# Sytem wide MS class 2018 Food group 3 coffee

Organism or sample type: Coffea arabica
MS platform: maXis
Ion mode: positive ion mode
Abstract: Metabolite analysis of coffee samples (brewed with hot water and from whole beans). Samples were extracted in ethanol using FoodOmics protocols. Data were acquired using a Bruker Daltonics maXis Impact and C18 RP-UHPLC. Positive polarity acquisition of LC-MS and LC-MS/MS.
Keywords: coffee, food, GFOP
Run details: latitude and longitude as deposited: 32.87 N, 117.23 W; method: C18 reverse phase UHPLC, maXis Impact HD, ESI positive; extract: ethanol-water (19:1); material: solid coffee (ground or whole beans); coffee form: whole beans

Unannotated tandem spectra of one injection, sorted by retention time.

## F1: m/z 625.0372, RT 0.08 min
(331.9540, 1), (351.9596, 1), (393.9718, 2), (413.9781, 2), (415.9718, 1), (455.9866, 2), (475.9951, 2), (477.9888, 5), (540.0060, 12), (541.0087, 2), (558.0159, 4), (622.0291, 100), (623.0319, 18)

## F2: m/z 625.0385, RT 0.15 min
(331.9539, 1), (351.9584, 1), (393.9712, 2), (413.9766, 2), (415.9710, 2), (455.9874, 2), (475.9936, 2), (477.9895, 4), (540.0060, 11), (541.0088, 2), (558.0173, 4), (622.0291, 100), (623.0319, 18)

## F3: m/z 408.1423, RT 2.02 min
(144.0368, 13), (153.0418, 10), (166.0444, 19), (175.0494, 11), (194.0791, 11), (195.0874, 13), (204.0622, 24), (210.0772, 10), (217.0695, 42), (223.0679, 13), (232.0719, 100), (241.0766, 79), (287.0671, 10), (320.1076, 28)

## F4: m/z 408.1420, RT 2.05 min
(144.0365, 16), (153.0423, 13), (166.0450, 27), (175.0505, 12), (194.0784, 12), (195.0872, 13), (204.0610, 24), (210.0762, 12), (217.0690, 53), (223.0668, 15), (232.0721, 100), (241.0767, 96), (269.0550, 11), (320.1075, 34)

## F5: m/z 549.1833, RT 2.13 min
(138.0666, 5), (163.0388, 31), (164.0432, 3), (195.0877, 100), (196.0907, 12), (355.1003, 1)

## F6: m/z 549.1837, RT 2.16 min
(138.0649, 8), (163.0390, 30), (164.0419, 4), (195.0876, 100), (196.0915, 11), (301.0731, 2)

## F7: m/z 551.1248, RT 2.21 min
(138.0661, 11), (145.0282, 5), (163.0395, 78), (164.0421, 11), (195.0880, 100), (196.0935, 6), (411.0666, 4), (429.0670, 8)

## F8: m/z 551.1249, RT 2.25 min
(135.0477, 4), (145.0288, 4), (163.0388, 68), (164.0408, 13), (195.0865, 100), (196.0897, 6), (429.0697, 9)

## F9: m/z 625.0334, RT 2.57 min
(331.9554, 1), (393.9713, 2), (413.9758, 2), (415.9721, 1), (455.9881, 2), (475.9945, 3), (477.9894, 4), (540.0060, 11), (541.0071, 1), (558.0181, 4), (622.0289, 100), (623.0317, 17)

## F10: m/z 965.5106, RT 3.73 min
(145.0480, 4), (163.0600, 3), (229.1210, 4), (239.1795, 8), (257.1541, 5), (257.1886, 2), (267.1757, 2), (285.1854, 100), (286.1874, 22), (287.1917, 2), (303.1955, 44), (304.1989, 9), (325.1131, 2), (447.2397, 2)

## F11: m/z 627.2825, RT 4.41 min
(163.0391, 42), (164.0415, 5), (325.1025, 8), (479.9954, 8), (542.0026, 9), (560.0213, 8), (623.0353, 9), (624.0339, 100), (624.2430, 5), (625.0360, 24), (625.2332, 7), (625.3126, 6)

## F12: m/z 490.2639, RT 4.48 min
(147.0449, 27), (148.0443, 3), (149.0590, 4), (161.0604, 3), (194.0924, 7), (237.1299, 3), (275.1472, 2), (293.1508, 5), (307.1736, 14), (311.1641, 6), (329.1753, 33), (330.1786, 5), (406.2433, 3), (490.2633, 100)

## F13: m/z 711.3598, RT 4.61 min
(85.0309, 2), (85.0654, 14), (127.0395, 18), (145.0484, 18), (146.0497, 2), (169.0865, 4), (211.0956, 13), (229.1071, 29), (239.1783, 4), (247.1185, 100), (248.1183, 8), (285.1831, 14), (286.1880, 3), (303.1960, 4)

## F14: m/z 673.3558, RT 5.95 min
(371.1655, 13), (372.1716, 2), (670.3183, 2), (673.3574, 100)

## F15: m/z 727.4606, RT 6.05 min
(72.0808, 9), (157.1346, 9), (245.1856, 11), (285.1810, 9), (295.1652, 22), (313.1764, 57), (384.2487, 12), (394.2342, 67), (395.2406, 17), (412.2454, 91), (413.2502, 32), (483.2820, 100), (484.2844, 27), (596.3655, 11)

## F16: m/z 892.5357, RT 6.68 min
(438.2946, 37), (745.4491, 100), (746.4530, 37)

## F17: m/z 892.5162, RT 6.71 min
(745.4579, 5), (746.4451, 5), (892.5152, 100)

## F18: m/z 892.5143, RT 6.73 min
(745.4419, 5), (746.4580, 2), (892.5162, 100)

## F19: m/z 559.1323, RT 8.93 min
(559.1326, 100), (559.4175, 8)

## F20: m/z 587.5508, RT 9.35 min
(368.9524, 5), (587.5482, 100)

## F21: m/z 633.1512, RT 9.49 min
(633.1486, 100), (633.2375, 3)

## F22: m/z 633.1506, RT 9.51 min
(633.1518, 100), (633.4521, 3)

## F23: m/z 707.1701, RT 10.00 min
(317.8823, 3), (707.1683, 100)

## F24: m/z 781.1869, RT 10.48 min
(185.8899, 4), (284.8123, 4), (781.1884, 100)

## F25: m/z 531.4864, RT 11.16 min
(90.9754, 4), (158.9625, 11), (195.9713, 7), (213.9831, 3), (226.9478, 3), (235.9655, 3), (368.9536, 8), (531.4877, 100)

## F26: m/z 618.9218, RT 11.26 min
(158.9635, 15), (195.9688, 20), (216.9247, 18), (237.9802, 15), (289.9449, 15), (295.8959, 21), (317.8671, 15), (331.9490, 24), (393.9719, 34), (457.9815, 15), (475.9924, 24), (477.9884, 31), (540.0045, 100), (558.0200, 43)

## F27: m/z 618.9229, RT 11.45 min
(152.9668, 11), (290.9221, 10), (331.9559, 10), (351.9605, 11), (393.9704, 12), (413.9763, 20), (415.9742, 10), (475.9909, 18), (477.9854, 28), (540.0045, 100), (541.0063, 10), (558.0187, 33), (615.5820, 11), (616.5828, 9)

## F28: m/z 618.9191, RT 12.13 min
(216.9219, 15), (289.9409, 10), (351.9724, 17), (368.9495, 13), (393.9738, 19), (415.9731, 11), (455.9843, 14), (475.9973, 17), (477.9890, 26), (540.0056, 96), (541.0070, 12), (558.0117, 26), (615.5804, 91), (616.5837, 100)

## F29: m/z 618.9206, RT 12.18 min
(152.9640, 15), (195.9699, 16), (295.8991, 21), (368.9518, 28), (393.9684, 30), (413.9762, 26), (455.9897, 18), (457.9899, 14), (477.9904, 23), (540.0077, 98), (558.0168, 38), (615.5817, 89), (616.5856, 100)

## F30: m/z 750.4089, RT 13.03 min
(295.8948, 6), (317.8809, 7), (368.9570, 5), (436.9462, 6), (476.9352, 5), (504.9234, 4), (541.9370, 8), (544.9253, 6), (709.3823, 100), (710.3818, 64), (711.3843, 43), (712.3789, 24)

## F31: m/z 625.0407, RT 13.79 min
(331.9538, 2), (351.9596, 1), (393.9720, 3), (413.9776, 2), (415.9732, 2), (455.9880, 2), (475.9930, 3), (477.9891, 4), (540.0054, 12), (541.0092, 2), (558.0171, 5), (622.0287, 100), (623.0322, 18)

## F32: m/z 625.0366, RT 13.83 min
(331.9547, 1), (393.9715, 2), (413.9774, 2), (415.9720, 2), (455.9879, 2), (475.9929, 2), (477.9893, 4), (540.0063, 12), (541.0102, 1), (558.0160, 4), (622.0289, 100), (623.0319, 18)

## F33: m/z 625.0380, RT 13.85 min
(331.9519, 1), (393.9694, 2), (413.9759, 1), (415.9712, 2), (455.9881, 2), (475.9941, 2), (477.9898, 4), (540.0064, 11), (541.0119, 1), (558.0164, 4), (622.0291, 100), (623.0319, 17)

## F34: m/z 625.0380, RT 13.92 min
(331.9538, 1), (393.9723, 2), (413.9771, 2), (415.9736, 2), (455.9868, 2), (475.9948, 3), (477.9899, 5), (540.0063, 11), (541.0079, 2), (558.0173, 4), (622.0289, 100), (623.0317, 17)

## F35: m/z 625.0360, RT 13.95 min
(331.9543, 1), (351.9618, 1), (393.9708, 3), (413.9757, 2), (415.9715, 2), (455.9873, 3), (475.9937, 3), (477.9890, 4), (540.0066, 12), (541.0084, 2), (558.0163, 4), (622.0292, 100), (623.0326, 18)
